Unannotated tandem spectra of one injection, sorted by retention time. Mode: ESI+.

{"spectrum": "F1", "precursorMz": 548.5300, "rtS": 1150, "productMz": [237.233,238.231,474.568,220.177,293.326,473.468,223.194,295.131,275.105,164.118,177.055,296.310,313.380,218.076], "i": [100,53,40,14,13,12,8,5,4,4,4,3,3,3]}

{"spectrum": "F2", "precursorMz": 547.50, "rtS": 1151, "productMz": [237.188,219.137,163.031,293.139,149.090,257.306,491.673,175.032,455.381,373.656], "i": [100,15,14,9,8,7,5,3,2,2]}

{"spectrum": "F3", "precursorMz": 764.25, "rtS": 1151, "productMz": [547.459,509.246,575.606,548.473,745.576,746.508,747.359,435.274,689.479,574.564,487.314,549.411,661.282,299.142], "i": [100,27,18,18,18,11,11,10,10,9,8,7,5,4]}

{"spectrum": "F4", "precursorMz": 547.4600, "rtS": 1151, "productMz": [237.272,293.196,163.198,295.088,181.088,187.213,511.613,311.291,309.353,173.214], "i": [100,15,8,4,4,4,4,3,3,3]}

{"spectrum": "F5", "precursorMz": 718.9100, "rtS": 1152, "productMz": [699.470,700.499,523.486,577.595,194.936,687.309,545.390,619.739,661.349,701.416,581.988,657.354,702.017,685.473], "i": [100,91,79,70,68,66,66,52,52,52,51,48,46,43]}

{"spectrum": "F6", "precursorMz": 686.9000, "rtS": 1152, "productMz": [430.052,429.090,668.340,669.310,627.307,667.599,657.349,641.375,341.094,342.195,651.531,588.529,431.085,583.325], "i": [100,70,68,58,42,39,36,31,26,24,21,19,19,16]}

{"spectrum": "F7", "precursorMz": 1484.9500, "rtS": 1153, "productMz": [763.538,764.529,765.540,766.538,917.434,918.371,919.459,589.228,591.430,920.505], "i": [100,65,58,13,4,4,3,3,2,2]}

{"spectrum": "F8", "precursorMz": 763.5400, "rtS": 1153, "productMz": [509.257,435.319,689.506,510.318,745.536,487.238,299.298,373.184,690.630,746.511,609.652,588.531,436.378,453.321], "i": [100,66,65,43,38,34,31,22,22,21,20,17,15,12]}

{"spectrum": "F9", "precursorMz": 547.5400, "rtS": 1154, "productMz": [237.198,219.242,473.408,238.255,529.445,149.119,177.179,474.534,163.127,487.114,491.350,153.055,295.232,173.196], "i": [100,26,8,7,5,5,5,4,4,4,3,3,2,2]}

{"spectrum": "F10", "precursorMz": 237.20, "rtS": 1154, "productMz": [219.229,135.102,120.995,123.035,95.088,80.908,137.017,220.062,111.007,109.022,148.953,96.933,177.175,163.144], "i": [100,65,57,43,34,26,22,22,22,21,21,16,16,14]}

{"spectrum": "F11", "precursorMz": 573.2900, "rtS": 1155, "productMz": [291.200,447.248,335.229,485.392,529.265,235.179,255.176,247.200,177.093,359.191,221.062,279.141,403.260,317.295], "i": [100,48,21,19,18,16,14,12,12,11,11,9,8,7]}

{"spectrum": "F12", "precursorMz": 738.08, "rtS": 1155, "productMz": [547.482,548.505,718.990,720.052], "i": [100,95,70,29]}

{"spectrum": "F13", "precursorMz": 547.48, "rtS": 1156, "productMz": [237.179,219.212,238.267,163.073,293.288,473.466,294.195,474.417,220.090,149.093,295.239,173.168,177.149,491.232], "i": [100,38,34,9,8,8,4,4,4,4,4,4,3,3]}

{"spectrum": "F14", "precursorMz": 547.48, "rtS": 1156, "productMz": [237.129,219.178,473.558,177.205,149.185,163.059,455.669,151.053,361.442,153.102,167.134,181.134], "i": [100,22,21,6,5,4,4,4,4,3,3,2]}

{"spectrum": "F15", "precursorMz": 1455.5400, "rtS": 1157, "productMz": [547.475,563.537,743.573,744.560,763.521,745.694,731.607,732.585,733.535,1437.120,736.476,734.541,742.654,1264.971], "i": [100,75,70,67,46,44,37,32,28,25,25,24,22,21]}

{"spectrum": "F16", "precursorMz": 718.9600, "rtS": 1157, "productMz": [523.482,195.036,700.203,545.523,657.441,577.578,658.767,703.483,687.258,709.078,699.261,674.398,479.456,692.206], "i": [100,73,45,37,36,36,30,26,23,19,19,18,18,17]}

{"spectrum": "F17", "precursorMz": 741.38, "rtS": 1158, "productMz": [551.567,547.506,569.496,723.087,570.561,548.526,550.696,549.544,722.086,587.593,552.648,487.267,413.243,505.349], "i": [100,62,57,33,18,17,16,13,9,8,8,6,6,4]}

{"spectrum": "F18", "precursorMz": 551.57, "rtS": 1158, "productMz": [239.279,238.231,237.187,240.187,225.221,165.181,477.571,277.293,160.180,293.254,476.407,220.204,298.174,151.015], "i": [100,43,39,18,14,13,12,12,11,11,11,9,9,7]}

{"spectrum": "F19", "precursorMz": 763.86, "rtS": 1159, "productMz": [547.483,745.397,509.367,689.440,435.323,609.315,487.290,746.471,573.508,299.262,744.451,548.469,510.394,690.532], "i": [100,64,64,39,38,20,18,16,16,15,14,13,9,8]}

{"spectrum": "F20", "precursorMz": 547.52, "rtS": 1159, "productMz": [237.210,219.235,473.469,293.276,163.151,455.467,177.147,223.273,220.260,500.226], "i": [100,26,13,12,5,5,4,3,2,2]}

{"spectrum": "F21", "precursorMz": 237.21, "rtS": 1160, "productMz": [219.216,135.108,95.109,109.044,123.061,120.900,149.108,96.986,81.005,153.099,107.010,110.949,82.959,151.079], "i": [100,67,62,40,39,39,39,37,35,23,21,20,9,7]}

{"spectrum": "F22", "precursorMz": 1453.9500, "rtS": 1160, "productMz": [743.521,731.493,732.531,744.560,741.589,547.593,742.495,730.627,745.548,563.682,734.678,561.541,1434.310,763.529], "i": [100,70,53,50,49,45,38,32,30,21,21,21,20,18]}

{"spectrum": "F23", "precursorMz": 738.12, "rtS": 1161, "productMz": [548.498,547.510,720.122,719.000,718.001], "i": [100,64,36,35,3]}

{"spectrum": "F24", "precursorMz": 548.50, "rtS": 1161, "productMz": [237.219,238.246,474.554,294.287,163.098,149.044,220.054,223.137,305.253,334.329], "i": [100,41,9,5,5,5,5,3,3,2]}

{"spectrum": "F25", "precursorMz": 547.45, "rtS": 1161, "productMz": [237.255,219.238,473.541,163.090,455.549,491.266,511.461,149.021], "i": [100,24,15,7,5,3,3,3]}

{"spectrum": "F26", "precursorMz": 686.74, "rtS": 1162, "productMz": [430.126,669.247,627.411,668.395,429.068,609.273,342.115,657.357,626.678,650.540,431.157,341.087,355.106,667.384], "i": [100,99,64,61,51,38,30,29,28,27,26,25,25,25]}

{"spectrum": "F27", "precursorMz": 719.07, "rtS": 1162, "productMz": [523.507,545.497,195.001,699.478,577.525,701.428,657.317,700.452,547.558,702.504,659.498,658.486,419.474,475.388], "i": [100,82,67,42,41,37,32,30,25,24,24,21,18,17]}

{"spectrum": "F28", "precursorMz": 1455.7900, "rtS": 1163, "productMz": [547.505,1264.517,763.613,1265.240,737.490,936.544,937.264,563.477,1263.674,548.555,1436.367,735.671,1442.030,564.589], "i": [100,31,26,23,15,15,14,12,11,11,8,7,6,6]}

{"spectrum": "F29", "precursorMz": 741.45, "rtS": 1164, "productMz": [569.491,547.517,551.500,723.015,548.564,570.569,587.582,550.530,549.550,552.584,487.387,588.652,413.435,724.104], "i": [100,86,75,38,35,30,16,13,12,10,8,7,5,4]}

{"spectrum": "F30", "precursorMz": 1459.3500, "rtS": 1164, "productMz": [741.387,763.483,739.513,764.557,1205.466,547.469,913.398,641.260,1267.785,895.323,549.497,569.565,548.521,1361.383], "i": [100,16,14,9,7,6,5,5,4,3,3,3,3,3]}

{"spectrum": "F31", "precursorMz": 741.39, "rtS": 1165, "productMz": [547.516,569.387,587.584,487.394,723.425,413.260,445.264,370.979,685.279,505.440,351.185,696.006,362.230], "i": [100,81,19,14,10,6,3,3,3,2,2,2,2]}

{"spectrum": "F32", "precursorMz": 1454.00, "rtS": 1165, "productMz": [743.502,742.496,732.558,733.475,731.471,1420.478,741.461,734.559,1434.835,547.454,744.536,1185.653,561.826,745.456], "i": [100,59,45,41,39,35,32,27,26,24,24,21,21,19]}

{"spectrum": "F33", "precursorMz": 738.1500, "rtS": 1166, "productMz": [548.514,547.621,720.030,719.011,702.326], "i": [100,48,36,28,2]}

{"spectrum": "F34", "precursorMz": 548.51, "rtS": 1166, "productMz": [237.242,238.136,219.131,473.486,220.195,474.510,149.180,153.152,167.210,163.098,492.566,491.410,167.882,456.653], "i": [100,30,20,19,14,9,6,6,4,4,3,3,2,2]}

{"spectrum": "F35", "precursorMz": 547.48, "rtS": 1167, "productMz": [237.229,219.215,473.509,293.204,149.067,455.469,163.097,153.186,177.110,529.852,311.269,173.044,209.211], "i": [100,23,17,11,5,5,4,3,3,2,2,2,2]}

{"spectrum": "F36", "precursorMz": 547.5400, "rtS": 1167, "productMz": [237.195,219.249,293.304,473.496,238.276,163.098,474.565,220.142,177.096,173.146,153.182], "i": [100,22,16,12,10,5,5,4,3,3,2]}

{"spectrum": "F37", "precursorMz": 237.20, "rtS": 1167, "productMz": [219.222,122.997,121.000,80.913,135.037,149.110,109.119,137.129,94.886,66.952,153.133,111.031,93.045,96.918], "i": [100,68,67,57,55,39,30,25,23,20,17,12,11,11]}

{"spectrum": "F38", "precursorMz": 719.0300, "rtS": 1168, "productMz": [523.603,194.947,545.546,700.500,699.746,577.515,547.593,682.786,524.664,658.428,546.741,701.501,476.360,672.128], "i": [100,84,75,47,43,27,26,25,23,16,15,14,14,11]}

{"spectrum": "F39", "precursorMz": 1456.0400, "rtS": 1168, "productMz": [547.525,1264.789,763.515,737.470,1264.153,937.199,563.568,865.468,936.438,718.930,1436.416,764.497,1418.895,564.599], "i": [100,45,42,26,17,14,8,8,8,8,7,6,5,4]}

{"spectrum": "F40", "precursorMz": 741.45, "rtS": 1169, "productMz": [569.439,547.541,551.546,570.516,548.591,587.451,723.283,487.366,722.361,550.583,549.529,413.243,505.283,552.510], "i": [100,91,48,32,22,16,12,12,12,10,10,5,4,4]}

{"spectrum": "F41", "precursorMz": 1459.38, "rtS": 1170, "productMz": [741.472,739.559,763.500,740.775,764.464,641.270,765.444,738.556,547.436,895.366,737.580,569.523,548.511,1425.607], "i": [100,20,18,11,10,6,5,4,4,4,4,4,4,3]}

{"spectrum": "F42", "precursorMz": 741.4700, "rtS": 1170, "productMz": [569.550,547.554,487.427,431.282,505.226,413.235,667.661,685.313,568.794,723.489,587.521,681.476,199.247], "i": [100,68,13,13,11,11,11,10,9,7,6,3,2]}

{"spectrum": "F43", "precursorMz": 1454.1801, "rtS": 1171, "productMz": [547.526,742.435,733.450,743.481,731.542,757.529,734.495,763.534,1422.994,563.496,741.594,851.561,744.529,732.673], "i": [100,83,78,76,72,54,53,51,50,48,47,46,46,45]}

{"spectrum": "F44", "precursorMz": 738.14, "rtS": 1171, "productMz": [548.511,547.505,718.994,720.133,717.968], "i": [100,54,38,31,3]}

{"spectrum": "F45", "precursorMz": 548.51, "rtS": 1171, "productMz": [237.262,153.070,220.212,474.662,149.144,473.759,511.519,205.023,257.324,151.125,470.835,173.114,311.013,437.480], "i": [100,10,9,6,6,4,3,3,3,3,3,2,2,2]}

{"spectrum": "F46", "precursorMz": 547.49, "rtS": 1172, "productMz": [237.232,219.104,473.566,293.271,163.158,177.113,187.200,311.154,209.037], "i": [100,29,19,14,5,4,3,3,3]}

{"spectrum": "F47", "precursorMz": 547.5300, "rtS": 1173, "productMz": [237.250,219.160,293.335,238.292,473.517,163.045,149.138,177.155,491.536,474.385,220.166,455.500,529.343], "i": [100,32,15,15,11,6,5,3,3,3,3,2,2]}

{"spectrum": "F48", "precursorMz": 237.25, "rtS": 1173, "productMz": [219.149,135.086,149.124,109.049,80.945,122.983,121.056,163.058,111.064,164.206,97.024,126.837,121.961,68.946], "i": [100,90,50,46,40,35,33,25,20,15,15,13,10,8]}

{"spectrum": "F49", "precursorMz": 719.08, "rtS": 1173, "productMz": [194.999,523.557,577.602,700.156,545.443,701.393,524.589,546.599,576.621,663.520,522.842,563.019,475.244,658.399], "i": [100,80,55,46,42,35,24,23,16,14,11,11,11,11]}

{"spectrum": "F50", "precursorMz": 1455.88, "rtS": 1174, "productMz": [763.488,737.511,547.485,1264.914,764.657,591.569,865.540,1263.920,1419.591,738.393,936.970,563.412,936.128,920.798], "i": [100,97,56,21,17,13,12,11,9,9,8,7,7,6]}

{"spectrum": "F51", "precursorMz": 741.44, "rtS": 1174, "productMz": [569.459,547.460,551.542,570.524,548.502,723.253,487.356,587.602,549.590,413.320,550.627,722.399,552.496,505.282], "i": [100,80,47,28,24,13,11,10,9,8,8,6,5,3]}

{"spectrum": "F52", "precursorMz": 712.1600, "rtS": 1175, "productMz": [693.450,692.532,694.479,679.309,665.532,511.615,626.285,651.409,623.834,468.122,683.151,450.705,669.678,652.102], "i": [100,98,75,66,60,49,45,39,35,33,32,31,31,28]}

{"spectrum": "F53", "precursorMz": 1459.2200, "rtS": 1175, "productMz": [739.482,741.455,763.486,764.572,738.639,740.501,641.396,742.454,895.303,737.516,765.603,548.540,1205.554,913.429], "i": [100,97,50,33,28,24,18,18,17,17,11,9,9,8]}

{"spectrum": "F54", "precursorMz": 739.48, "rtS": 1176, "productMz": [567.504,545.595,568.614,483.166,585.558,720.578,562.404,485.460,721.540,695.427,505.438,198.989,722.578,667.510], "i": [100,59,16,11,9,8,8,8,8,7,6,4,4,4]}

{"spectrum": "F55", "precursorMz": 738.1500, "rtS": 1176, "productMz": [548.476,547.493,720.111,719.151,718.499], "i": [100,46,37,20,7]}

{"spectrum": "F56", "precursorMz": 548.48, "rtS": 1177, "productMz": [237.240,238.285,219.146,220.189,474.529,294.350,456.423,149.188,473.483,312.310,167.211,223.124,347.124], "i": [100,47,18,15,12,5,5,4,4,4,3,3,2]}

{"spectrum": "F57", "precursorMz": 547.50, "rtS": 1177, "productMz": [237.254,473.319,219.266,293.297,149.158,173.015,163.088,455.344,153.115], "i": [100,16,15,8,6,5,3,3,2]}

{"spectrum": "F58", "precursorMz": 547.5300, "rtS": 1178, "productMz": [237.196,219.270,238.184,473.541,293.263,474.408,220.274,163.024,173.214,455.843,294.171,177.040,223.127,492.050], "i": [100,24,21,11,9,5,4,3,3,3,3,3,2,2]}

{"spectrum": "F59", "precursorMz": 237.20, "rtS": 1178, "productMz": [219.190,135.061,122.973,121.037,149.054,95.024,153.178,163.121,108.927,137.090,79.031,135.968,111.025,127.164], "i": [100,57,49,37,30,21,14,14,12,12,6,6,6,5]}

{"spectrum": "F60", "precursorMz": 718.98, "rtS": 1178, "productMz": [523.480,195.037,545.545,699.744,576.507,700.584,524.395,685.214,563.570,476.430,644.337,547.462,701.473,546.405], "i": [100,93,66,57,36,31,26,22,17,16,15,15,13,12]}

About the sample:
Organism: Prochlorococcus marinus
Mass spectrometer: LTQ XL
Preparation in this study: Total lipid extract of culture; LTQ XL mass spectrometry, positive ion mode.
Extract: total lipid extract
Method: LTQ XL, positive mode
Strain: MIT 9215
Material: culture cells
Title: Prochlorococcus marinus str. MIT 9215 TLE positive mode
